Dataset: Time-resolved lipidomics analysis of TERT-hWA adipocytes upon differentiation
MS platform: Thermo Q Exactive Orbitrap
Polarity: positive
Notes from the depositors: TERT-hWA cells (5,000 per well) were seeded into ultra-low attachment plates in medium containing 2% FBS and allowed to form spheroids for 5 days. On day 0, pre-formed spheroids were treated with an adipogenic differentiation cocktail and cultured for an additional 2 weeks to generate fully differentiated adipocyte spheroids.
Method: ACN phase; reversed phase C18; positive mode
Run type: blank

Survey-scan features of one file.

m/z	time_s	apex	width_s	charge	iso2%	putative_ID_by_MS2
628.196	320	1.0e6	16	1	38
615.456	320	3.2e5	14	2	-
656.227	320	2.1e5	14	1	43
290.867	323	1.6e5	579	-	-
593.443	326	2.4e5	14	2	-
284.295	328	8.1e5	16	1	-
571.430	328	2.7e5	14	2	-
472.379	331	1.8e5	94	-	-
803.544	334	5.9e5	49	1	-
549.417	334	2.0e5	16	2	-
527.404	336	1.9e5	14	2	-
413.267	339	9.4e6	81	1	4
429.241	339	2.0e6	84	1	6
505.390	339	1.6e5	14	2	-
436.343	342	1.8e7	73	1	4	C26H46NO4+
391.285	342	1.7e7	73	1	-
454.293	342	4.2e5	76	1	-
310.311	342	3.9e5	13	1	-
422.327	342	3.4e5	76	1	-
450.358	342	1.9e5	94	1	-
493.409	342	1.5e5	46	-	-
457.332	342	1.4e5	11	-	-
358.251	344	2.2e5	488	-	-
371.316	350	2.4e7	11	1	3	Di(2-ethylhexyl) adipate, C22H42O4 [M+H]+
416.374	350	2.4e7	11	1	4
393.298	350	1.6e7	11	1	3
388.343	350	1.1e7	11	1	3	C22H46NO4+
409.272	350	1.9e6	11	1	6
783.575	350	1.3e6	11	1	14
259.191	350	6.5e5	11	1	-
402.358	350	5.7e5	11	1	-
472.437	350	3.0e5	11	-	-
444.405	350	2.9e5	11	1	-
458.421	350	2.4e5	11	-	-
430.390	350	2.1e5	13	-	-
358.854	350	1.4e5	531	-	-
336.326	353	3.4e5	13	-	-
562.366	353	2.8e5	57	-	-
550.390	353	1.9e5	11	-	-
545.340	355	3.4e5	54	-	-
567.322	355	1.6e5	57	1	-
590.398	358	4.6e5	54	1	8
478.179	358	2.1e5	51	1	26
538.146	361	2.2e5	32	1	25
504.361	363	3.4e6	54	1	6
560.424	363	2.3e5	54	1	-
476.330	366	2.2e6	54	1	5
481.285	366	7.1e5	54	1	5
459.303	366	7.0e5	54	1	-
497.259	366	2.0e5	54	-	-
519.361	366	1.4e5	54	1	-
338.342	369	4.2e5	14	1	-
457.332	371	3.0e5	8	-	-	C29H45O4+
502.390	371	1.4e5	8	-	-
702.215	374	8.6e5	13	1	46
730.246	374	1.6e5	13	1	-
983.566	377	2.3e5	19	1	31
962.636	377	1.8e5	16	1	-
368.426	382	2.6e5	56	1	-
476.352	382	1.7e5	11	-	-
419.316	387	1.8e6	53	1	4
441.298	387	1.5e6	56	1	5
457.272	387	3.4e5	51	1	-
464.374	390	1.7e6	61	1	5
548.387	398	5.1e6	11	1	8
503.329	398	3.7e6	11	1	6
520.356	398	2.2e6	11	1	-
525.311	398	8.1e5	11	1	-
604.450	398	5.1e5	11	1	-
450.337	398	4.1e5	11	-	-
472.319	398	3.0e5	11	1	-
541.285	398	2.3e5	11	-	-
590.434	398	2.2e5	11	-	-
576.419	398	1.9e5	11	-	-
442.332	398	1.5e5	48	1	-
404.332	406	1.5e5	11	-	-
312.326	409	4.1e5	16	1	-
338.342	414	1.7e7	13	1	3	C22H44NO+
360.324	414	1.7e6	13	1	-
675.677	414	1.1e6	11	1	-	C44H87N2O2+
383.400	414	3.9e5	13	1	-
355.369	414	3.5e5	13	-	-
697.659	414	2.3e5	11	-	-	C44H86N2NaO2+
376.298	414	1.9e5	16	1	-
455.314	417	1.9e6	27	1	4
433.332	417	1.8e6	29	1	5
478.390	417	1.8e6	32	1	6
488.395	419	1.6e5	35	1	-
471.288	422	2.7e5	35	1	-
368.883	425	2.0e5	736	-	-
580.229	425	1.6e5	27	1	28
552.198	427	1.0e6	29	1	28
612.164	427	2.9e5	21	1	35
300.896	427	2.2e5	790	-	-
776.233	430	6.7e5	13	1	56
710.492	433	5.2e5	11	1	-
687.415	433	2.0e5	11	1	-
647.423	435	7.1e5	11	1	-
432.327	440	2.2e5	13	-	-
492.405	446	1.5e7	40	1	6	C30H54NO4+
534.395	446	5.3e5	14	1	-
534.452	446	3.0e5	46	1	-
510.356	446	2.7e5	27	1	-
931.644	446	1.4e5	22	1	-
447.348	449	2.0e7	38	1	5
469.330	449	1.4e7	40	1	6
485.304	449	3.0e6	40	1	6
915.669	449	1.7e6	22	1	22
859.607	449	3.1e5	38	1	18
520.437	449	3.1e5	43	1	-
366.373	449	2.1e5	11	-	-
549.472	449	1.8e5	40	1	-
666.429	449	1.4e5	11	-	-
694.460	449	1.4e5	11	-	-
436.871	460	1.5e5	744	-	-
576.406	465	2.3e5	13	-	-
548.468	467	4.9e5	40	-	-
929.685	467	3.4e5	16	1	25
649.403	467	1.8e5	11	-	-
307.191	467	1.7e5	13	-	-
425.363	470	4.7e5	46	1	-
461.363	473	2.4e6	32	1	7
506.421	473	2.0e6	32	1	6	C31H56NO4+
470.421	473	3.0e5	46	1	-
483.345	476	2.2e6	35	1	6
499.319	478	4.9e5	32	1	-
850.253	492	4.9e5	11	1	63
516.427	492	3.1e5	24	1	-	C29H54O6 [M+NH4]+
544.458	492	1.6e5	21	1	-
694.461	494	2.9e5	11	1	-
521.382	494	2.4e5	21	1	-	C29H54O6 [M+Na]+
722.492	494	1.7e5	11	-	-
686.183	497	2.1e5	16	1	42
366.374	497	1.7e5	13	-	-
467.318	500	2.2e5	19	1	-
490.393	500	2.1e5	19	1	-
654.248	500	1.5e5	19	1	42
626.217	502	1.3e6	16	1	38
497.361	502	2.1e5	37	1	-	C30H50NaO4+
475.379	502	1.9e5	35	1	-
553.391	513	3.3e5	13	1	-
531.409	513	2.0e5	13	1	-
506.401	526	1.7e5	11	1	-
608.469	529	2.0e5	11	1	-
1194.821	532	2.2e5	11	1	38
422.343	540	2.1e5	11	1	-
924.272	553	3.3e5	11	1	75
652.450	556	2.1e5	11	-	-
752.490	570	7.3e5	11	1	16
738.523	570	3.6e5	11	1	-
647.423	570	3.0e5	11	1	-
547.400	570	2.9e5	13	1	-
353.248	570	2.7e5	13	1	-
569.382	570	2.4e5	13	-	-
544.458	570	2.2e5	16	1	-	C31H58O6 [M+NH4]+
443.280	570	1.9e5	11	1	-
549.414	570	1.8e5	19	1	-	C31H58O6 [M+Na]+
710.492	570	1.7e5	8	-	-
715.448	570	1.5e5	11	-	-
700.236	572	6.5e5	13	1	45
536.167	580	1.8e6	19	1	30
517.427	593	1.7e5	37	-	-
539.408	596	2.0e5	37	1	-
732.555	601	3.0e5	29	1	12
255.059	612	2.5e5	230	-	-
998.291	612	2.3e5	11	1	89
509.505	620	4.2e5	21	1	-	C32H65N2O2+
554.563	620	2.0e5	19	1	-
531.487	623	2.4e5	19	1	-
553.424	631	3.3e5	35	1	-
531.442	631	2.5e5	40	1	-
576.500	631	1.5e5	38	1	-
736.610	631	1.4e5	21	1	-
302.145	633	1.4e5	262	-	-
513.372	636	3.7e5	16	1	-
351.100	636	1.9e5	230	-	-
335.126	639	4.9e5	297	-	-
383.205	639	3.3e5	294	-	-	C18H32NaO7+
774.253	641	1.7e5	16	1	-
753.613	644	2.8e5	35	1	-
663.454	650	9.1e7	13	1	11	Tris(2,4-di-tert-butylphenyl)phosphate, C42H63O4P [M+H]+
680.480	650	8.0e7	13	1	12
708.512	650	4.5e7	16	1	12
685.435	650	2.0e7	16	1	11
764.574	650	1.0e7	13	1	16
723.510	650	3.9e6	13	1	14
750.558	650	3.6e6	16	1	17
701.410	650	3.5e6	24	1	14
736.543	650	2.2e6	16	1	15
726.462	650	1.6e6	16	1	15
694.496	650	1.6e6	16	1	16
778.591	650	7.7e5	13	1	18
753.424	650	4.5e5	13	1	-
784.527	650	4.5e5	13	1	-
796.564	650	3.2e5	16	1	-
792.607	650	2.9e5	13	1	-
1075.713	650	2.9e5	21	1	-
745.492	650	2.6e5	16	1	-
821.411	650	2.3e5	11	-	-
721.508	650	2.3e5	13	-	-
824.523	650	1.9e5	13	-	-
796.527	650	1.9e5	16	1	-
889.396	650	1.4e5	11	-	-
722.529	652	5.3e5	16	-	-
708.563	652	1.9e5	16	1	-
610.185	655	9.8e6	13	1	38
1072.309	671	1.6e5	11	1	-
550.218	674	2.0e5	14	1	28
537.396	676	3.4e5	16	1	-
532.441	676	1.8e5	16	-	-
414.184	676	1.7e5	584	-	-
374.064	679	2.6e5	539	-	-
416.374	679	1.8e5	384	-	-
358.202	682	6.2e5	523	-	-
436.343	685	1.6e6	467	1	-	C26H46NO4+
359.205	690	1.6e5	531	-	-
537.536	714	1.2e7	16	1	7
559.518	714	6.8e6	19	1	7
582.594	714	4.5e6	16	1	8
624.641	714	2.3e5	16	1	-
638.657	716	5.9e5	16	1	11
575.492	716	5.7e5	16	1	-
1096.047	716	1.5e5	13	1	-
568.579	716	1.5e5	19	1	-
610.625	716	1.4e5	16	1	-
684.204	722	1.5e7	16	1	50
712.235	722	1.4e5	13	-	-
1147.329	727	1.5e5	11	1	-
325.221	732	1.6e5	483	-	-
679.432	735	6.0e5	13	1	-
724.490	735	5.0e5	13	1	-
717.388	735	2.7e5	13	1	-
744.171	741	3.8e5	16	1	54
504.361	741	1.6e5	342	-	-
624.237	754	3.7e6	16	1	39
597.487	770	1.9e5	13	1	-
529.463	770	1.8e5	13	1	-
548.505	788	1.7e7	19	1	8	C35H66NO3+
569.434	788	6.7e6	19	1	9
576.536	788	5.3e6	19	1	9
553.460	788	2.5e6	19	1	8
475.415	788	5.9e5	19	1	-
562.521	788	3.0e5	19	1	-
531.478	788	2.9e5	16	1	-
758.223	794	9.0e6	13	1	57
565.568	810	6.1e6	19	1	8	C36H73N2O2+
587.549	810	3.6e6	19	1	8
610.625	810	1.9e6	19	1	9
666.688	810	3.3e5	19	1	-
603.523	810	3.1e5	21	1	-
643.528	810	2.8e5	19	1	-
638.573	810	1.8e5	19	1	-
818.189	815	2.1e5	19	1	67
617.512	818	2.0e5	16	1	-
698.256	831	6.8e6	16	1	50
726.287	831	1.9e5	13	1	45
832.242	863	2.7e6	13	1	65
647.460	866	6.2e6	13	1	11
429.241	866	6.8e5	937	-	-
772.275	901	2.7e6	16	1	58
593.599	903	1.1e6	21	1	9
615.581	903	6.8e5	21	1	11
638.657	903	3.1e5	24	1	-
619.528	911	1.5e5	13	-	-
906.261	922	7.7e5	13	1	80
846.294	962	5.6e5	16	1	60
980.280	978	4.8e5	11	1	73
737.574	1021	2.2e5	13	1	-
1054.299	1029	4.1e5	13	1	90
1128.318	1076	3.2e5	16	1	-
760.823	1154	2.1e5	1071	-	-
624.848	1159	3.4e5	1207	-	-
634.877	1172	4.4e5	1028	-	-
828.811	1172	1.5e5	959	-	-
702.865	1175	3.0e5	996	-	-
705.584	1180	2.2e5	19	1	-
770.852	1183	2.1e5	961	-	-
556.861	1191	4.5e5	1226	-	-
838.840	1209	1.4e5	967	-	-
351.100	1215	2.9e5	940	-	-
430.244	1217	2.0e5	945	-	-
900.803	1236	1.9e5	16	1	-
905.758	1236	1.9e5	19	1	-
848.771	1236	1.5e5	32	1	-
853.727	1239	1.5e5	32	-	-
879.743	1244	2.8e5	19	1	-
874.787	1247	2.7e5	19	1	-
730.585	1249	2.2e5	16	1	-
735.540	1252	3.5e5	16	1	19
430.915	1260	1.4e6	1159	-	-
692.836	1263	2.8e5	1167	-	-
566.890	1268	6.2e5	1148	-	-
359.241	1281	2.1e5	793	-	-
902.818	1289	2.9e5	24	1	18	TG 54:3, C57H104O6 [M+NH4]+
907.774	1289	2.6e5	27	1	-
498.902	1295	9.2e5	1130	-	-
876.803	1300	3.0e5	19	1	22	TG 52:2, C55H102O6 [M+NH4]+
881.758	1300	2.5e5	21	1	-
317.115	1303	2.2e5	934	-	-
850.787	1311	1.7e5	16	1	-
855.742	1313	1.5e5	16	1	-
558.858	1324	1.6e5	1170	-	-
614.820	1345	1.5e5	1274	-	-
412.854	1491	1.8e5	1668	-	-
439.383	1610	1.7e5	794	-	-
271.146	1613	4.4e5	748	-	-
447.347	1613	2.4e5	756	-	-
548.505	1618	3.7e6	544	1	8	C35H66NO3+
336.202	1624	1.4e5	507	-	-
369.126	1626	7.3e5	801	-	-	C21H22O4P+
399.230	1629	3.1e5	841	-	-
364.343	1629	2.0e5	1209	-	-
562.367	1629	1.8e5	756	-	-
327.078	1632	1.3e6	825	1	-
251.047	1632	4.3e5	823	-	-
255.160	1632	3.1e5	754	1	-
289.274	1632	2.6e5	940	-	-
269.248	1632	1.7e5	852	-	-
319.225	1632	1.6e5	935	-	-
475.416	1634	1.9e5	414	1	-
335.222	1634	1.5e5	698	-	-
419.316	1637	6.1e5	658	-	-	C26H43O4+
378.249	1637	3.6e5	740	-	-
372.320	1642	1.9e5	735	-	-
350.327	1645	4.0e5	1300	-	-	C19H44NO4+
363.172	1645	2.0e5	868	-	-
300.290	1645	1.6e5	1681	-	-
329.006	1650	2.7e6	916	-	-
540.448	1650	2.2e5	1151	-	-
262.913	1650	2.0e5	329	-	-
370.129	1650	1.6e5	780	-	-
391.285	1653	9.0e6	815	1	2
327.009	1653	2.8e6	836	-	-
438.380	1653	6.1e5	1177	-	-	C23H52NO6+
492.406	1653	5.3e5	642	1	-	C30H54NO4+
283.264	1653	4.4e5	1257	-	-	C18H35O2+
354.286	1653	4.2e5	919	-	-
424.364	1653	3.8e5	1041	-	-
308.280	1653	3.5e5	1207	-	-
297.243	1653	3.1e5	1001	-	-
764.575	1653	2.0e5	504	-	-
314.269	1653	1.7e5	980	-	-
279.232	1653	1.6e5	788	-	-
658.511	1653	1.5e5	919	-	-
361.223	1655	4.0e5	703	-	-	Tributyl citrate, C18H32O7 [M+H]+
545.340	1655	3.8e5	618	1	-
313.144	1658	3.2e6	833	1	-	C19H20O4 [M+H]+
284.962	1658	1.6e6	464	-	-	C6H12Cl3O4P [M+H]+
286.959	1658	1.5e6	461	-	-
280.163	1658	1.3e6	786	-	-
288.956	1658	4.8e5	461	-	-
492.442	1658	1.9e5	265	1	-
265.217	1658	1.7e5	868	-	-
272.150	1658	1.6e5	698	-	-
371.316	1666	7.9e5	831	-	-	C22H43O4+
264.254	1666	2.5e5	996	-	-
420.320	1666	1.8e5	557	-	-
279.160	1669	7.3e6	831	-	-	C16H23O4+
277.129	1669	5.5e5	919	-	-	C12H21O7+
284.295	1669	1.5e5	1111	-	-
378.213	1669	1.5e5	746	-	-
272.186	1677	2.3e5	895	-	-
314.196	1677	1.4e5	778	-	-
331.203	1679	2.6e5	517	-	-
253.180	1685	1.7e5	815	-	-
356.280	1690	1.5e5	634	-	-
273.185	1693	3.5e5	756	-	-
403.233	1698	1.7e5	780	-	-
584.474	1714	1.6e5	961	-	-
255.232	1716	1.9e5	985	-	-
363.253	1719	1.9e5	560	-	-
294.155	1724	2.0e5	770	-	-
478.390	1727	3.3e5	618	-	-
274.165	1727	1.5e5	658	-	-
526.433	1732	4.3e5	1252	-	-	C27H60NO8+
512.417	1738	3.0e5	1116	-	-
306.301	1738	2.8e5	1172	1	-
324.275	1738	1.7e5	706	-	-
331.003	1740	8.9e5	884	1	-
527.436	1740	1.4e5	972	-	-
394.353	1746	5.2e5	1201	-	-	C21H48NO5+
315.253	1746	1.6e5	756	-	-
318.192	1748	2.0e5	887	-	-
482.406	1756	5.4e5	1242	-	-	C25H56NO7+
328.012	1756	3.0e5	756	-	-
600.469	1756	1.7e5	881	-	-
300.202	1769	1.5e5	1177	-	-
304.249	1772	7.7e5	732	-	-
287.222	1775	4.5e5	618	-	-
330.009	1775	2.9e5	852	-	-
466.876	1777	1.6e5	414	-	-
570.459	1783	3.2e5	1076	1	-	C29H64NO9+
450.359	1783	1.7e5	485	-	-
259.191	1785	5.2e5	881	-	-
464.374	1785	2.4e5	1295	-	-
291.253	1793	2.3e5	1095	-	-
251.186	1796	6.4e5	1177	-	-	C12H27O5+
252.998	1804	1.7e5	623	-	-
369.888	1804	1.6e5	924	-	-
334.186	1812	1.5e5	568	-	-
